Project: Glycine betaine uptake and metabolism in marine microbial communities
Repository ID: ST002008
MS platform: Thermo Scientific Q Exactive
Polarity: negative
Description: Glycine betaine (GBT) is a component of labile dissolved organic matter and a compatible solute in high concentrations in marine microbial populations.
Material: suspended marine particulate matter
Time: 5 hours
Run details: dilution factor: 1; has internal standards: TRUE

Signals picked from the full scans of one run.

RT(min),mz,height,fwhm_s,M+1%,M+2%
9.80,246.982,3.5e4,14,-,-
9.80,99.008,3.4e4,7,-,-
9.80,199.970,2.6e4,6,-,-
9.82,197.807,2.7e5,4,-,-
9.82,187.097,2.2e5,14,-,-
9.82,87.971,2.0e5,17,-,-
9.82,162.838,1.5e5,5,-,-
9.82,160.841,1.4e5,4,-,-
9.82,144.969,1.0e5,9,-,-
9.82,123.948,7.0e4,19,-,-
9.82,130.924,6.5e4,32,-,-
9.83,142.972,3.1e5,14,-,-
9.83,140.975,2.6e5,17,-,-
9.83,197.973,1.4e5,17,-,-
9.83,116.024,4.1e4,6,-,-
9.85,195.976,2.7e5,14,-,-
9.85,74.939,2.6e5,21,-,-
9.85,112.998,2.2e5,34,-,-
9.85,193.979,2.0e5,11,-,-
9.85,112.984,1.8e5,73,-,-
9.85,301.983,7.0e4,7,-,-
9.85,250.976,4.1e4,8,-,-
9.86,126.903,2.2e5,35,-,-
9.86,89.968,1.4e5,19,-,-
9.86,193.050,3.9e4,9,-,-
9.86,184.062,3.6e4,10,-,-
9.86,127.942,3.1e4,7,-,-
9.86,188.100,2.7e4,8,-,-
9.89,98.973,1.2e5,48,-,-
9.91,136.862,3.0e5,70,-,-
9.91,128.900,1.7e5,43,-,-
9.92,60.983,4.6e5,14,-,-
9.92,166.036,2.5e5,9,-,-
9.92,97.972,1.5e5,28,-,-
9.92,94.956,1.3e5,8,-,-
9.94,148.863,3.7e5,8,-,-
9.94,264.781,1.0e5,4,-,-
9.94,136.880,5.3e4,8,-,-
9.95,154.017,5.1e5,6,-,-
9.95,204.825,1.8e5,4,-,-
